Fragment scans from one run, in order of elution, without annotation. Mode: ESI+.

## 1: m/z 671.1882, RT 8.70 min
- 167.9915[2%]
- 175.1094[6%]
- 176.1138[3%]
- 191.1431[9%]
- 225.0939[2%]
- 226.0443[3%]
- 239.1010[2%]
- 281.1564[3%]
- 299.0587[2%]
- 309.2165[2%]
- 314.0653[5%]
- 330.0946[8%]
- 337.2188[3%]
- 342.0204[2%]
- 343.0092[2%]
- 356.0733[2%]
- 356.1130[5%]
- 361.0212[3%]
- 399.2658[2%]
- 431.0918[2%]
- 448.1432[5%]
- 504.2011[100%]
- 505.2051[29%]
- 506.2003[14%]
- 508.2131[2%]
- 575.4931[3%]
- 576.5048[3%]
- 669.4390[2%]

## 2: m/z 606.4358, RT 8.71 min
- 113.0921[4%]
- 133.1061[4%]
- 192.0405[4%]
- 192.0620[4%]
- 209.1049[4%]
- 216.1370[6%]
- 217.1208[11%]
- 218.1256[5%]
- 230.1579[6%]
- 231.1771[5%]
- 249.1821[4%]
- 258.1489[4%]
- 260.2422[4%]
- 262.1421[11%]
- 276.1613[27%]
- 277.1671[5%]
- 295.2115[4%]
- 304.1592[12%]
- 305.1473[4%]
- 306.1558[4%]
- 322.1639[100%]
- 323.1707[15%]
- 416.2807[5%]
- 434.2833[15%]
- 435.2928[9%]
- 436.3003[5%]
- 546.4174[5%]
- 604.4392[5%]

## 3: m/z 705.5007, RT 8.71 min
- 223.0635[14%]
- 224.0681[10%]
- 251.0469[10%]
- 285.0089[9%]
- 299.0628[15%]
- 327.0793[61%]
- 328.0764[9%]
- 339.3188[6%]
- 341.0222[11%]
- 342.0150[6%]
- 355.0695[18%]
- 356.0641[16%]
- 357.0672[10%]
- 358.0664[6%]
- 359.0171[8%]
- 360.0272[6%]
- 429.0973[7%]
- 453.1558[6%]
- 453.2166[57%]
- 454.2200[17%]
- 455.2247[8%]
- 563.4995[14%]
- 564.5029[7%]
- 579.3584[100%]
- 580.3635[20%]
- 589.5143[8%]
- 647.3715[7%]
- 705.5007[70%]

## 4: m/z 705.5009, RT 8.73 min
- 105.0749[8%]
- 111.1177[11%]
- 135.1082[9%]
- 165.9786[8%]
- 199.9642[18%]
- 267.0822[8%]
- 281.0609[8%]
- 327.0779[57%]
- 328.0804[10%]
- 333.1842[9%]
- 338.3369[22%]
- 343.0072[8%]
- 352.3565[9%]
- 354.3697[9%]
- 355.0648[26%]
- 357.0662[9%]
- 359.0242[10%]
- 373.0994[8%]
- 423.1187[9%]
- 453.2197[91%]
- 454.2225[30%]
- 563.4803[8%]
- 579.3644[100%]
- 580.3647[63%]
- 581.3700[14%]
- 604.5453[8%]
- 703.6680[12%]
- 705.4976[95%]

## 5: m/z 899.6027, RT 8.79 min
- 154.8098[2%]
- 184.0723[3%]
- 198.1107[2%]
- 203.1513[2%]
- 219.1743[100%]
- 220.1769[26%]
- 221.1769[2%]
- 221.8677[2%]
- 223.1454[2%]
- 261.1801[2%]
- 306.1727[2%]
- 311.3028[2%]
- 362.1637[2%]
- 376.1495[2%]
- 378.1839[3%]
- 463.4073[2%]
- 633.4245[3%]
- 634.4203[2%]
- 646.3543[2%]
- 681.4271[4%]
- 682.3173[2%]
- 682.4372[2%]
- 791.4755[2%]
- 844.4207[2%]
- 882.7042[2%]
- 896.5880[2%]
- 897.6359[2%]
- 899.5962[82%]

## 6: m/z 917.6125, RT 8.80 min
- 149.0567[6%]
- 205.1263[6%]
- 259.1701[12%]
- 260.1768[8%]
- 267.1245[6%]
- 365.1942[6%]
- 415.1749[96%]
- 416.1809[24%]
- 417.1837[7%]
- 471.2378[84%]
- 472.2451[22%]
- 527.3004[100%]
- 528.3024[33%]
- 529.3035[9%]
- 563.2313[29%]
- 564.2313[12%]
- 581.2356[24%]
- 582.2302[8%]
- 583.3633[9%]
- 619.2861[17%]
- 620.2957[14%]
- 637.2964[9%]
- 638.3039[6%]
- 675.3554[19%]
- 677.3549[6%]
- 693.3617[15%]
- 731.4192[14%]
- 732.4245[7%]

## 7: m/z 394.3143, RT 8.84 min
- 97.0992[5%]
- 105.0471[9%]
- 108.0682[12%]
- 109.1017[9%]
- 111.1144[10%]
- 127.0363[8%]
- 135.0310[6%]
- 136.9907[5%]
- 137.0418[100%]
- 138.0446[20%]
- 153.0320[11%]
- 154.1670[9%]
- 163.1406[12%]
- 167.9982[18%]
- 207.1248[5%]
- 255.1785[7%]
- 262.1260[7%]
- 279.1246[9%]
- 291.1520[9%]
- 293.1758[5%]
- 310.2207[11%]
- 310.2982[11%]
- 311.1873[8%]
- 311.2206[6%]
- 353.8394[6%]
- 359.1643[6%]
- 378.3139[8%]
- 392.2040[8%]

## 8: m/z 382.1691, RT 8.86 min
- 165.9781[19%]
- 166.9867[22%]
- 167.9889[4%]
- 168.9831[3%]
- 199.9669[100%]
- 200.9681[9%]
- 201.9627[13%]
- 202.9649[1%]

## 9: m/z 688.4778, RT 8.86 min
- 102.0588[4%]
- 190.9059[5%]
- 195.1200[3%]
- 213.1006[4%]
- 216.1385[3%]
- 220.1665[4%]
- 228.0831[3%]
- 247.2107[7%]
- 249.2142[4%]
- 262.1420[8%]
- 290.1429[6%]
- 308.1497[13%]
- 309.1541[4%]
- 316.0802[3%]
- 352.1197[3%]
- 429.0391[4%]
- 478.2908[3%]
- 479.0764[3%]
- 516.3251[10%]
- 573.3898[4%]
- 574.3626[4%]
- 576.3621[8%]
- 577.3664[4%]
- 589.5183[9%]
- 628.4515[20%]
- 629.4500[4%]
- 686.4514[23%]
- 688.4717[100%]

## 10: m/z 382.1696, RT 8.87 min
- 165.9774[18%]
- 166.9852[24%]
- 168.9839[2%]
- 169.0136[1%]
- 199.9657[100%]
- 200.9660[11%]
- 201.9601[15%]
- 221.1945[1%]

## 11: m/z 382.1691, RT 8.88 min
- 165.9809[13%]
- 166.9867[19%]
- 167.9924[2%]
- 168.9794[2%]
- 199.9665[100%]
- 200.9686[11%]
- 201.9620[7%]

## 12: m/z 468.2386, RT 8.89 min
- 96.0490[2%]
- 114.0918[2%]
- 117.0689[2%]
- 119.0870[2%]
- 130.0529[2%]
- 147.0794[5%]
- 161.1341[3%]
- 174.0970[2%]
- 175.0159[3%]
- 175.1112[11%]
- 189.1276[100%]
- 190.1305[15%]
- 191.1396[2%]
- 203.1425[2%]
- 206.1113[2%]
- 210.1764[2%]
- 225.1672[2%]
- 228.1929[3%]
- 245.1913[2%]
- 246.1947[2%]
- 300.0482[3%]
- 356.1149[5%]
- 412.1732[21%]
- 413.1764[9%]
- 414.1786[4%]
- 465.2258[2%]
- 466.4512[2%]
- 468.2388[7%]

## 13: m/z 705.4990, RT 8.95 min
- 184.0389[8%]
- 188.1055[7%]
- 226.0513[8%]
- 243.1933[7%]
- 280.1092[7%]
- 291.1472[11%]
- 327.0771[71%]
- 328.0746[8%]
- 329.0592[7%]
- 338.3417[13%]
- 340.3882[7%]
- 342.0159[8%]
- 356.2139[14%]
- 366.3690[27%]
- 367.3910[9%]
- 371.0961[7%]
- 453.2228[96%]
- 454.2231[19%]
- 530.3729[7%]
- 563.4969[11%]
- 564.5038[10%]
- 579.3565[100%]
- 580.2728[11%]
- 580.3604[31%]
- 646.4756[13%]
- 657.4760[7%]
- 702.4830[8%]
- 705.5065[92%]

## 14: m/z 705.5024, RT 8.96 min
- 95.0900[7%]
- 290.1935[15%]
- 294.2834[7%]
- 313.2698[7%]
- 327.0777[74%]
- 328.0782[16%]
- 338.3344[9%]
- 340.3457[8%]
- 340.3756[10%]
- 345.1843[25%]
- 359.0411[8%]
- 363.1834[8%]
- 366.3684[28%]
- 367.3832[9%]
- 376.0386[11%]
- 436.2212[9%]
- 445.2493[12%]
- 452.5444[8%]
- 453.2169[65%]
- 454.2201[39%]
- 563.5028[10%]
- 564.5059[12%]
- 579.3586[100%]
- 580.3656[28%]
- 646.4583[9%]
- 647.5095[7%]
- 703.5139[8%]
- 705.4969[71%]

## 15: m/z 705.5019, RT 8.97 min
- 110.1027[10%]
- 173.1356[8%]
- 199.0033[8%]
- 223.0700[9%]
- 244.1270[9%]
- 251.0447[16%]
- 255.1508[8%]
- 264.2631[8%]
- 311.2584[13%]
- 326.1596[8%]
- 327.0775[42%]
- 328.0837[10%]
- 336.1443[12%]
- 338.3457[16%]
- 453.2213[100%]
- 454.1709[9%]
- 454.2307[21%]
- 472.2963[10%]
- 563.5001[24%]
- 579.3062[19%]
- 579.3560[97%]
- 580.3654[25%]
- 581.3618[14%]
- 604.5118[10%]
- 646.4504[11%]
- 702.4937[17%]
- 703.5002[14%]
- 705.4948[74%]

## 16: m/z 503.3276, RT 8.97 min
- 109.0769[5%]
- 138.9436[7%]
- 154.0666[7%]
- 183.1175[7%]
- 187.1061[6%]
- 190.1739[6%]
- 192.9915[4%]
- 217.1971[5%]
- 233.0318[4%]
- 242.1483[6%]
- 251.0454[100%]
- 262.8320[4%]
- 277.1639[5%]
- 281.0966[6%]
- 329.1945[4%]
- 333.2475[5%]
- 357.2037[4%]
- 373.3256[4%]
- 377.1892[21%]
- 392.2087[8%]
- 393.2206[5%]
- 400.2105[7%]
- 413.0168[6%]
- 423.8880[3%]
- 450.3330[4%]
- 501.3148[4%]
- 501.3778[6%]

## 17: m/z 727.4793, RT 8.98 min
- 133.1076[5%]
- 210.1352[5%]
- 253.2469[5%]
- 255.2184[8%]
- 259.2463[7%]
- 261.2613[5%]
- 284.1348[5%]
- 284.2727[6%]
- 285.0951[5%]
- 299.1918[5%]
- 311.1777[7%]
- 335.1710[5%]
- 338.2801[6%]
- 340.2181[8%]
- 357.1521[6%]
- 362.3563[5%]
- 366.3705[7%]
- 409.2821[5%]
- 457.2709[5%]
- 519.3593[6%]
- 559.3842[5%]
- 589.5508[7%]
- 603.5332[7%]
- 666.4900[5%]
- 667.3320[5%]
- 669.2977[5%]
- 724.4647[5%]
- 727.4865[100%]

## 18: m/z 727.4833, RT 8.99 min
- 124.0856[6%]
- 125.0756[10%]
- 183.1961[6%]
- 184.0724[12%]
- 191.1469[15%]
- 200.1044[6%]
- 221.1156[7%]
- 223.0431[6%]
- 231.1105[9%]
- 233.1716[6%]
- 272.1252[6%]
- 282.0931[6%]
- 293.0717[6%]
- 309.1304[9%]
- 319.2169[6%]
- 327.3076[6%]
- 339.1589[6%]
- 346.1839[6%]
- 366.3709[26%]
- 366.4254[10%]
- 366.8169[6%]
- 414.1787[8%]
- 439.2429[6%]
- 491.2885[7%]
- 521.3886[7%]
- 589.5247[8%]
- 597.3872[8%]
- 727.4788[100%]

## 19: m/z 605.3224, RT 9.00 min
- 107.0857[4%]
- 128.9202[5%]
- 131.9445[5%]
- 133.1063[4%]
- 170.9707[100%]
- 171.9637[8%]
- 172.9651[4%]
- 177.0882[8%]
- 180.9838[4%]
- 181.0441[45%]
- 183.0518[4%]
- 194.1290[8%]
- 194.9316[12%]
- 205.0974[3%]
- 213.0135[17%]
- 215.0190[4%]
- 215.0475[4%]
- 249.1254[4%]
- 255.0636[6%]
- 257.2280[5%]
- 263.1308[4%]
- 304.1076[4%]
- 338.2490[4%]
- 346.0627[4%]
- 355.2239[4%]
- 483.3174[4%]
- 603.4063[7%]
- 603.4448[4%]

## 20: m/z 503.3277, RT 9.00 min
- 191.1771[4%]
- 236.2165[7%]
- 251.0468[100%]
- 252.0506[30%]
- 259.1894[5%]
- 287.2560[6%]
- 300.0595[8%]
- 317.0793[7%]
- 336.2419[9%]
- 337.3643[9%]
- 355.2825[9%]
- 357.3224[8%]
- 376.2026[9%]
- 377.1847[46%]
- 378.1970[4%]
- 392.3764[8%]
- 402.1862[25%]
- 404.3598[7%]
- 405.2957[10%]
- 423.3398[8%]
- 459.3644[10%]
- 471.3285[5%]
- 501.3264[8%]

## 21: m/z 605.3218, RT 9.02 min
- 121.0969[8%]
- 163.0486[8%]
- 170.9707[90%]
- 171.9724[8%]
- 174.1382[9%]
- 175.1446[7%]
- 181.0470[100%]
- 182.0505[7%]
- 183.0220[8%]
- 183.0439[11%]
- 193.1357[7%]
- 194.9273[11%]
- 208.1337[8%]
- 213.0202[14%]
- 214.0212[14%]
- 269.0992[7%]
- 281.0880[9%]
- 295.3047[7%]
- 340.0796[7%]
- 396.1448[14%]
- 397.1469[19%]
- 398.1514[16%]
- 416.3244[7%]
- 505.4019[7%]
- 516.2258[7%]
- 602.3217[8%]
- 603.3182[7%]
- 603.4435[13%]

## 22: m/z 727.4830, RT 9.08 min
- 120.0885[11%]
- 123.0766[14%]
- 125.0960[10%]
- 135.1211[15%]
- 158.0829[15%]
- 177.1441[14%]
- 203.1162[12%]
- 212.9580[10%]
- 221.1219[14%]
- 226.1663[10%]
- 255.1548[10%]
- 281.0654[14%]
- 299.0635[12%]
- 423.2901[11%]
- 440.2016[10%]
- 441.3013[16%]
- 453.2065[11%]
- 467.3459[11%]
- 538.3185[12%]
- 577.0723[10%]
- 581.3693[12%]
- 590.5331[14%]
- 596.4750[10%]
- 615.0728[11%]
- 642.3947[12%]
- 679.5435[12%]
- 725.4620[11%]
- 727.4847[100%]

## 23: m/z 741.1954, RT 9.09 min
- 147.0647[21%]
- 149.0444[17%]
- 167.0532[19%]
- 168.0575[12%]
- 221.0666[12%]
- 225.0418[34%]
- 239.0950[33%]
- 281.0501[67%]
- 282.0540[11%]
- 299.0636[100%]
- 300.0676[31%]
- 301.0631[21%]
- 326.9650[8%]
- 328.9844[8%]
- 341.0143[32%]
- 342.0227[10%]
- 343.0148[11%]
- 344.9754[22%]
- 355.0648[18%]
- 359.0318[66%]
- 360.0270[9%]
- 361.0271[14%]
- 400.9910[8%]
- 415.0371[46%]
- 416.0367[12%]
- 429.0863[8%]
- 503.1047[10%]
- 603.5356[11%]

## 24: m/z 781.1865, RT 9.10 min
- 109.0979[13%]
- 175.1466[13%]
- 184.0728[100%]
- 207.9990[18%]
- 225.0439[18%]
- 282.0655[12%]
- 286.0141[12%]
- 299.0789[13%]
- 301.0633[19%]
- 305.1535[18%]
- 307.1516[12%]
- 324.1630[12%]
- 355.0757[24%]
- 356.0787[16%]
- 357.0642[53%]
- 362.0382[14%]
- 421.2101[15%]
- 453.2111[23%]
- 454.2124[12%]
- 467.2496[23%]
- 471.1539[14%]
- 513.3531[13%]
- 558.2259[13%]
- 579.3748[21%]
- 593.3771[32%]
- 719.5189[69%]
- 720.5239[33%]
- 781.1869[91%]

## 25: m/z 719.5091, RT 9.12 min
- 135.0825[7%]
- 147.0791[8%]
- 157.1348[8%]
- 174.1334[7%]
- 178.0734[7%]
- 195.0018[12%]
- 218.1075[7%]
- 219.0465[9%]
- 223.0965[8%]
- 239.0634[7%]
- 251.0611[8%]
- 306.2780[6%]
- 327.0801[31%]
- 347.3043[7%]
- 376.2933[9%]
- 453.2171[13%]
- 467.2353[20%]
- 468.2387[7%]
- 522.3696[6%]
- 575.5114[8%]
- 578.5255[10%]
- 579.3563[25%]
- 580.3749[7%]
- 593.3781[35%]
- 594.3796[11%]
- 716.3633[7%]
- 717.5082[7%]
- 719.5042[100%]

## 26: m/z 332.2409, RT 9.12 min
- 136.9312[5%]
- 149.0332[8%]
- 150.0332[3%]
- 162.0370[9%]
- 196.9910[4%]
- 265.1491[3%]
- 271.1488[5%]
- 284.1816[4%]
- 332.2413[100%]

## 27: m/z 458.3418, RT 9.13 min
- 115.9643[6%]
- 137.1311[5%]
- 142.0659[5%]
- 145.1047[2%]
- 149.1308[3%]
- 152.0836[5%]
- 171.0090[3%]
- 194.1503[5%]
- 204.0786[4%]
- 207.0932[3%]
- 220.1110[100%]
- 221.1138[27%]
- 293.2170[3%]
- 314.2876[4%]
- 315.2866[4%]
- 322.1546[3%]
- 349.2821[4%]
- 375.2448[6%]
- 398.2512[4%]
- 456.4642[2%]
- 458.3423[30%]

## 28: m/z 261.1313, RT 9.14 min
- 109.0989[7%]
- 110.9242[3%]
- 149.0897[8%]
- 176.0713[11%]
- 183.0918[9%]
- 189.0894[8%]
- 261.1331[100%]

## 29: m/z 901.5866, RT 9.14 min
- 173.0520[1%]
- 198.1914[2%]
- 217.1091[2%]
- 244.0951[2%]
- 255.2581[2%]
- 268.2621[1%]
- 282.2769[1%]
- 286.2519[2%]
- 300.2730[2%]
- 308.1191[2%]
- 314.1833[2%]
- 370.1636[2%]
- 386.1619[2%]
- 484.2059[2%]
- 540.4924[2%]
- 631.3275[3%]
- 645.3483[4%]
- 646.3445[3%]
- 659.3571[2%]
- 659.4759[2%]
- 673.3701[2%]
- 730.4270[2%]
- 731.4686[1%]
- 815.0516[2%]
- 842.5918[4%]
- 843.5601[2%]
- 899.4714[2%]
- 901.5845[100%]

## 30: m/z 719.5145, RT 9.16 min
- 133.0627[15%]
- 199.1397[21%]
- 223.1835[15%]
- 267.0860[51%]
- 268.0913[15%]
- 308.1499[55%]
- 313.1107[17%]
- 326.1608[26%]
- 327.0825[23%]
- 332.1481[29%]
- 335.1251[15%]
- 353.0935[15%]
- 431.1432[16%]
- 445.1498[15%]
- 453.2189[34%]
- 547.3036[15%]
- 552.3464[18%]
- 575.4901[17%]
- 576.4451[15%]
- 579.3500[44%]
- 583.3011[25%]
- 593.3739[54%]
- 599.5438[20%]
- 605.3729[16%]
- 607.3964[17%]
- 661.3483[18%]
- 717.5378[20%]
- 719.5125[100%]

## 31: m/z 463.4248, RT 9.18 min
- 116.1059[6%]
- 165.0767[4%]
- 167.9910[10%]
- 205.1598[8%]
- 213.1699[4%]
- 256.2652[100%]
- 257.2671[25%]
- 259.1425[7%]
- 264.0788[5%]
- 266.9936[6%]
- 285.0186[6%]
- 297.0877[6%]
- 338.3006[6%]
- 338.3393[42%]
- 339.3413[12%]
- 340.3175[8%]
- 356.2184[4%]
- 370.2623[3%]
- 412.3864[5%]
- 419.3481[6%]
- 432.4768[5%]
- 460.4425[6%]
- 461.4047[4%]
- 461.4509[3%]

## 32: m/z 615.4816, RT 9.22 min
- 151.0730[4%]
- 163.0740[4%]
- 169.0500[4%]
- 177.0891[100%]
- 178.0885[5%]
- 191.0979[3%]
- 193.0905[5%]
- 193.1196[44%]
- 193.1788[3%]
- 195.0643[13%]
- 197.0817[6%]
- 209.1535[8%]
- 211.0590[3%]
- 221.0504[3%]
- 223.0667[8%]
- 223.1278[3%]
- 241.0656[7%]
- 251.1636[2%]
- 265.1759[3%]
- 309.2009[13%]
- 310.2003[3%]
- 325.2397[3%]
- 337.2345[21%]
- 338.2397[6%]
- 469.3462[10%]
- 470.3506[5%]
- 498.3834[3%]
- 613.4279[3%]

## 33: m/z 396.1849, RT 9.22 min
- 125.1527[4%]
- 165.9539[5%]
- 165.9771[18%]
- 166.9868[27%]
- 184.0775[3%]
- 188.1526[4%]
- 197.1293[3%]
- 199.9657[100%]
- 200.9655[8%]
- 201.9611[14%]
- 204.1566[4%]
- 228.2284[10%]
- 257.1943[5%]
- 268.2062[3%]
- 284.2990[5%]
- 290.0073[2%]
- 299.1144[3%]
- 312.2379[3%]
- 312.3209[3%]
- 313.2964[2%]
- 313.3356[4%]
- 323.2599[4%]
- 339.2142[2%]
- 394.0242[3%]
- 394.2043[3%]
- 394.2978[3%]
- 394.3424[9%]
- 394.4106[16%]

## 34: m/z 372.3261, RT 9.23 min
- 107.0845[5%]
- 173.1205[3%]
- 201.9564[2%]
- 203.1326[2%]
- 218.1529[5%]
- 233.1307[3%]
- 247.2204[3%]
- 268.0774[2%]
- 275.2320[4%]
- 286.1622[3%]
- 290.2498[22%]
- 291.2534[9%]
- 300.2305[3%]
- 302.2510[5%]
- 312.3231[4%]
- 341.2624[3%]
- 370.2605[2%]
- 370.3000[3%]
- 370.3885[3%]
- 372.3272[100%]

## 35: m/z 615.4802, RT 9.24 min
- 119.0830[4%]
- 123.0469[5%]
- 123.0802[6%]
- 124.0817[4%]
- 133.0679[5%]
- 141.0490[9%]
- 151.0777[21%]
- 169.0498[35%]
- 169.0957[8%]
- 177.0881[100%]
- 178.0891[9%]
- 178.1711[6%]
- 179.0636[8%]
- 193.1227[34%]
- 195.0659[48%]
- 197.0822[9%]
- 221.0484[7%]
- 221.0934[5%]
- 223.0550[29%]
- 224.0671[6%]
- 241.0714[18%]
- 247.0694[5%]
- 309.1994[5%]
- 337.2356[16%]
- 355.2153[5%]
- 426.1868[6%]
- 469.3445[8%]
- 470.3491[9%]

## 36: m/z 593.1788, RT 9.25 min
- 147.0763[3%]
- 167.9910[6%]
- 175.1526[2%]
- 176.1231[3%]
- 178.1361[2%]
- 180.0554[3%]
- 190.1330[2%]
- 203.1437[6%]
- 217.1839[2%]
- 219.0643[2%]
- 222.0035[2%]
- 259.2137[3%]
- 265.0619[3%]
- 311.3087[2%]
- 314.0652[18%]
- 316.0703[2%]
- 321.0147[3%]
- 327.3348[6%]
- 356.1163[13%]
- 370.1342[7%]
- 371.1297[5%]
- 383.2530[2%]
- 405.2189[3%]
- 426.1920[100%]
- 427.1159[3%]
- 427.1955[32%]
- 428.1907[13%]
- 531.3612[2%]

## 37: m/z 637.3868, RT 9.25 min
- 99.0791[5%]
- 132.1009[5%]
- 140.0699[5%]
- 162.0374[5%]
- 184.0582[7%]
- 201.0929[6%]
- 215.0888[5%]
- 231.1620[5%]
- 274.2008[5%]
- 275.2528[5%]
- 282.2063[6%]
- 296.1699[6%]
- 297.0719[6%]
- 300.0918[7%]
- 303.0797[6%]
- 319.2630[5%]
- 336.1083[5%]
- 370.1260[6%]
- 385.8965[6%]
- 500.1816[6%]
- 501.2609[39%]
- 502.2749[18%]
- 523.3164[12%]
- 524.3212[15%]
- 580.4152[5%]
- 634.4432[16%]
- 635.4509[100%]
- 637.3863[62%]

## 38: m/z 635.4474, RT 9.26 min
- 111.1129[8%]
- 136.0588[6%]
- 137.1301[7%]
- 143.1047[7%]
- 148.0709[10%]
- 173.0983[7%]
- 185.1344[6%]
- 259.1703[6%]
- 263.1886[7%]
- 279.2450[9%]
- 313.0734[7%]
- 335.2159[7%]
- 357.2326[7%]
- 373.2683[7%]
- 409.1914[10%]
- 410.2273[6%]
- 469.3363[6%]
- 501.2648[13%]
- 503.2795[5%]
- 521.3095[33%]
- 523.3274[24%]
- 537.5114[7%]
- 575.4207[7%]
- 578.3725[6%]
- 580.3950[7%]
- 633.4306[100%]
- 633.5917[6%]
- 635.4494[99%]

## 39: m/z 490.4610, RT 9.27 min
- 96.0913[7%]
- 100.0301[8%]
- 111.1174[7%]
- 113.0965[5%]
- 117.0640[5%]
- 125.0815[10%]
- 139.1172[5%]
- 153.1282[5%]
- 166.1566[5%]
- 167.1467[6%]
- 167.9901[8%]
- 182.1655[5%]
- 182.1920[21%]
- 187.1132[5%]
- 189.1545[6%]
- 207.0957[6%]
- 215.1771[5%]
- 252.2288[21%]
- 284.2971[100%]
- 285.2995[19%]
- 304.1605[5%]
- 364.3576[27%]
- 365.3659[14%]
- 409.2345[5%]
- 420.4179[54%]
- 420.5093[5%]
- 421.4208[21%]
- 422.4278[6%]

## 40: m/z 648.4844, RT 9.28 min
- 151.1558[14%]
- 173.1355[19%]
- 188.1015[19%]
- 189.1138[17%]
- 190.1223[43%]
- 219.1026[14%]
- 227.1272[18%]
- 235.1348[16%]
- 244.1341[22%]
- 245.1175[34%]
- 246.1207[17%]
- 248.0760[14%]
- 257.2371[14%]
- 276.1558[23%]
- 279.0931[22%]
- 286.1444[100%]
- 287.1415[18%]
- 304.1542[32%]
- 322.1633[26%]
- 350.1668[14%]
- 360.2210[27%]
- 378.2297[26%]
- 379.2329[45%]
- 379.2783[20%]
- 396.2327[14%]
- 406.2233[22%]
- 518.3552[19%]
- 648.4856[42%]

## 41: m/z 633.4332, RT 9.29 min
- 143.0802[3%]
- 204.0309[3%]
- 215.0424[4%]
- 245.1260[4%]
- 255.2009[5%]
- 267.1313[4%]
- 274.1971[3%]
- 285.1889[4%]
- 287.2379[4%]
- 302.1739[4%]
- 315.2677[4%]
- 347.1821[4%]
- 409.1832[11%]
- 410.1928[7%]
- 420.2109[4%]
- 426.0812[3%]
- 447.2324[3%]
- 457.2706[3%]
- 468.2939[3%]
- 477.3356[5%]
- 504.2943[4%]
- 521.3102[45%]
- 522.3162[15%]
- 523.3140[5%]
- 577.3714[4%]
- 580.3867[4%]
- 631.5068[7%]
- 633.4327[100%]

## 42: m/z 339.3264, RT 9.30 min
- 95.0854[9%]
- 97.0598[4%]
- 97.0990[6%]
- 98.1087[8%]
- 100.0792[4%]
- 107.0715[3%]
- 121.0961[4%]
- 123.1161[2%]
- 124.1193[4%]
- 126.0986[4%]
- 133.9738[3%]
- 135.1191[9%]
- 139.1132[4%]
- 141.1393[3%]
- 145.1430[4%]
- 149.1311[8%]
- 162.1078[3%]
- 189.1644[2%]
- 210.0730[2%]
- 220.2052[3%]
- 247.2429[6%]
- 255.2945[3%]
- 256.2645[100%]
- 257.2692[24%]
- 337.2531[3%]

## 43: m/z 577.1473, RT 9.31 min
- 105.0790[5%]
- 109.0687[4%]
- 165.9812[5%]
- 167.9961[6%]
- 173.1313[7%]
- 174.1366[6%]
- 187.1134[29%]
- 187.1573[4%]
- 188.1185[7%]
- 201.1433[4%]
- 201.1684[5%]
- 210.1521[5%]
- 215.1803[6%]
- 229.1622[5%]
- 243.0527[4%]
- 243.1768[23%]
- 244.1822[5%]
- 251.0455[7%]
- 261.1318[9%]
- 289.0169[4%]
- 326.1994[4%]
- 336.1357[4%]
- 354.0953[16%]
- 382.1632[11%]
- 410.1583[100%]
- 411.1647[15%]
- 412.1420[5%]
- 577.1478[16%]

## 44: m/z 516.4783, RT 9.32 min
- 109.1049[22%]
- 120.0666[13%]
- 123.0941[16%]
- 128.1032[10%]
- 133.0294[12%]
- 142.1279[20%]
- 147.1188[19%]
- 151.1556[11%]
- 153.1242[10%]
- 168.9990[24%]
- 175.1510[13%]
- 182.1881[20%]
- 183.1804[14%]
- 197.1325[12%]
- 198.1839[10%]
- 219.1773[11%]
- 234.0663[16%]
- 251.0455[39%]
- 252.2333[53%]
- 298.3425[14%]
- 310.1967[10%]
- 310.3131[100%]
- 311.3181[23%]
- 347.1776[10%]
- 446.4364[72%]
- 447.4396[30%]
- 513.3859[16%]
- 516.4838[15%]

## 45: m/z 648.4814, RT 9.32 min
- 135.0798[22%]
- 190.1220[61%]
- 211.0560[23%]
- 215.0435[29%]
- 226.1206[21%]
- 229.0725[46%]
- 245.1177[57%]
- 258.1520[22%]
- 262.1499[25%]
- 276.1534[45%]
- 286.1492[72%]
- 287.1468[21%]
- 294.1297[55%]
- 304.1557[100%]
- 322.1624[46%]
- 351.1641[34%]
- 378.2222[68%]
- 406.2146[30%]
- 424.2467[23%]
- 425.2014[23%]
- 434.2803[24%]
- 490.3550[25%]
- 509.4484[24%]
- 518.3573[49%]
- 535.3163[68%]
- 536.3426[22%]
- 546.4101[22%]
- 587.4241[24%]

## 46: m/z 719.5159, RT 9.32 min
- 151.0380[17%]
- 196.1018[15%]
- 265.1725[12%]
- 279.0700[13%]
- 287.1508[20%]
- 308.1474[24%]
- 309.1167[14%]
- 315.2043[13%]
- 327.0745[57%]
- 453.2179[78%]
- 454.2240[40%]
- 467.2276[30%]
- 468.2361[15%]
- 505.3013[17%]
- 536.2184[17%]
- 553.3010[13%]
- 575.4962[15%]
- 577.5218[18%]
- 579.3591[31%]
- 579.5167[20%]
- 580.3680[31%]
- 593.3777[80%]
- 594.3740[47%]
- 595.4100[15%]
- 625.5455[14%]
- 641.5138[14%]
- 717.4561[19%]
- 719.5177[100%]

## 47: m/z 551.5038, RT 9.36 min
- 95.0879[100%]
- 97.1028[52%]
- 112.1119[75%]
- 123.1160[47%]
- 127.1612[56%]
- 135.0908[65%]
- 137.1301[59%]
- 151.1512[56%]
- 167.0905[36%]
- 182.9465[33%]
- 189.1236[31%]
- 193.1992[33%]
- 207.2133[35%]
- 220.2126[39%]
- 235.2388[37%]
- 237.1089[53%]
- 250.1743[31%]
- 253.1837[48%]
- 281.3010[33%]
- 305.1357[42%]
- 329.9723[50%]
- 338.2679[37%]
- 367.1289[38%]
- 394.3878[50%]
- 394.4178[37%]
- 493.9770[33%]
- 531.2791[60%]
- 546.8345[29%]

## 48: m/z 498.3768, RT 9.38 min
- 105.0352[6%]
- 128.0638[8%]
- 129.0710[38%]
- 129.1039[7%]
- 137.0418[37%]
- 138.0494[12%]
- 153.0020[8%]
- 159.1143[9%]
- 161.0954[5%]
- 163.0562[11%]
- 164.0607[4%]
- 167.9914[8%]
- 207.1152[100%]
- 207.1866[5%]
- 208.1143[3%]
- 228.1375[5%]
- 235.0396[5%]
- 239.0811[4%]
- 241.1080[15%]
- 242.1034[5%]
- 243.2106[4%]
- 249.2094[4%]
- 273.8022[4%]
- 319.7953[6%]
- 330.2782[4%]
- 331.1995[4%]
- 352.0524[5%]
- 495.4024[12%]

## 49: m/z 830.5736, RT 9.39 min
- 184.0810[6%]
- 204.1059[5%]
- 228.1669[5%]
- 229.9480[7%]
- 235.1537[6%]
- 239.2398[5%]
- 299.1555[6%]
- 306.1655[6%]
- 310.1124[5%]
- 332.1576[6%]
- 334.1696[14%]
- 352.1820[11%]
- 375.1370[7%]
- 464.3324[6%]
- 470.2392[6%]
- 546.3183[5%]
- 587.3413[5%]
- 618.4062[5%]
- 658.4354[9%]
- 661.4803[5%]
- 715.4188[6%]
- 718.4526[7%]
- 768.5440[5%]
- 770.4953[5%]
- 770.5587[12%]
- 771.5732[12%]
- 828.5562[16%]
- 830.5727[100%]

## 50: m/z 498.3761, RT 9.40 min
- 99.1193[10%]
- 105.0335[8%]
- 117.0707[6%]
- 128.0615[12%]
- 129.0689[52%]
- 130.0769[12%]
- 137.0428[75%]
- 138.0433[9%]
- 151.0351[6%]
- 153.0390[4%]
- 155.0632[4%]
- 163.0542[9%]
- 165.0611[7%]
- 171.0200[6%]
- 176.9178[4%]
- 178.0825[4%]
- 182.0119[4%]
- 207.1171[100%]
- 208.1161[4%]
- 222.1517[4%]
- 223.1147[6%]
- 224.1194[6%]
- 241.1026[19%]
- 242.1075[4%]
- 249.2031[5%]
- 251.0619[6%]
- 282.0286[4%]
- 309.1364[5%]

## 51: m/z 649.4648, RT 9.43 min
- 167.0730[7%]
- 185.0369[7%]
- 193.0479[8%]
- 204.0884[6%]
- 211.0584[30%]
- 212.0692[7%]
- 213.0747[11%]
- 250.1401[8%]
- 303.1573[7%]
- 305.1737[7%]
- 366.1783[7%]
- 368.0919[7%]
- 391.2834[6%]
- 393.2885[7%]
- 423.1919[15%]
- 474.2784[7%]
- 475.3084[7%]
- 535.2846[6%]
- 535.3344[13%]
- 536.3336[9%]
- 537.3386[12%]
- 538.3416[8%]
- 587.4327[14%]
- 589.4430[22%]
- 593.4922[6%]
- 647.4475[100%]
- 647.6755[8%]
- 649.4672[45%]

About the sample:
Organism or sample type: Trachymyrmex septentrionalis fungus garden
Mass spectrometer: maXis
Material: fungus garden
Method: C18 UHPLC, maXis Q-TOF ESI
Extract: DCM:MeOH 2:1
Study: 20180213 NSF FGA metadata MassIVE
